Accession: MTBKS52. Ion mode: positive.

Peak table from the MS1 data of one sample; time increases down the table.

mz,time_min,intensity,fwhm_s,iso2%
241.883,8.60,1.9e1,8,-
236.932,8.60,6.1e0,5,-
143.036,8.61,8.1e0,4,-
141.959,8.63,4.7e1,5,-
169.978,8.63,1.6e1,8,-
102.015,8.63,2.0e1,8,-
127.960,8.63,6.1e0,3,-
116.976,8.64,6.1e0,4,-
130.012,8.67,2.2e1,5,-
114.971,8.67,1.2e1,7,-
171.999,8.68,1.3e1,10,-
449.264,8.68,8.1e0,6,-
102.092,8.70,7.6e0,4,-
143.960,8.72,1.5e1,10,-
159.972,8.73,1.5e1,4,-
153.991,8.73,7.1e0,3,-
159.968,8.74,1.1e1,7,-
114.965,8.74,8.1e0,5,-
186.960,8.74,4.6e1,9,-
111.520,8.75,1.9e1,24,-
116.970,8.77,6.1e0,4,-
115.963,8.78,2.2e1,5,-
127.965,8.80,6.1e0,6,-
114.968,8.81,1.3e1,2,-
169.980,8.82,1.6e1,6,-
102.012,8.83,1.7e1,8,-
130.010,8.83,1.4e1,8,-
102.090,8.83,1.0e1,8,-
131.966,8.83,7.1e0,3,-
139.990,8.84,2.0e1,3,-
141.959,8.85,5.1e1,3,-
184.987,8.85,1.2e1,5,-
113.963,8.85,5.8e1,6,-
115.968,8.85,2.0e1,8,-
130.968,8.86,5.6e1,45,-
130.006,8.88,1.7e1,6,-
114.971,8.88,1.0e1,7,-
102.014,8.90,1.4e1,5,-
100.013,8.90,6.1e0,10,-
169.974,8.92,1.6e1,3,-
337.270,8.92,9.1e0,4,-
141.962,8.93,5.6e1,9,-
153.988,8.93,8.1e0,4,-
110.019,8.94,3.1e1,40,-
154.995,8.94,1.9e1,6,-
140.998,8.94,1.0e1,5,-
485.276,8.94,7.1e0,5,-
449.253,8.95,1.2e1,3,-
149.967,8.95,7.0e0,4,-
100.507,8.96,2.4e1,14,-
128.951,8.96,5.0e1,7,-
112.965,8.96,1.8e1,6,-
538.197,8.97,8.1e0,5,-
144.983,8.97,7.2e0,9,-
130.010,8.98,2.2e1,5,-
199.980,8.98,6.1e0,4,-
186.960,8.99,4.2e1,6,-
154.985,9.01,1.6e1,3,-
297.238,9.01,1.6e1,4,-
449.262,9.01,1.5e1,4,-
156.960,9.01,9.1e0,3,-
100.509,9.02,2.2e1,16,-
111.522,9.02,1.8e1,5,-
101.010,9.02,6.1e0,4,-
156.991,9.03,1.1e1,3,-
158.004,9.04,3.2e1,12,-
186.956,9.06,4.0e1,3,-
111.519,9.06,1.5e1,8,-
113.014,9.07,1.0e1,6,-
128.951,9.07,5.1e1,5,-
114.971,9.07,1.8e1,5,-
101.068,9.07,1.2e1,5,-
145.933,9.08,1.7e1,4,-
130.007,9.09,2.0e1,4,-
112.520,9.09,1.1e1,4,-
149.025,9.10,1.3e1,4,-
102.087,9.11,7.1e0,2,-
281.101,9.12,3.0e1,5,-
795.337,9.12,2.7e1,4,-
489.112,9.12,1.5e1,4,-
426.145,9.12,1.3e1,3,-
460.270,9.12,8.1e0,2,-
476.252,9.12,7.1e0,6,-
369.171,9.12,2.1e1,4,-
440.089,9.12,1.0e1,4,-
486.100,9.13,4.7e1,4,-
425.135,9.13,3.5e1,6,-
489.230,9.13,2.4e1,2,-
366.044,9.13,1.6e1,3,-
434.253,9.13,1.5e1,6,-
112.957,9.13,1.2e1,6,-
119.054,9.13,9.1e0,4,-
790.376,9.14,4.4e1,4,-
826.265,9.14,1.2e1,4,-
102.095,9.15,1.2e1,3,-
122.072,9.15,1.0e1,4,-
102.015,9.15,9.6e0,8,-
111.985,9.16,2.2e1,9,-
490.096,9.16,6.1e0,3,-
113.015,9.18,1.0e1,4,-
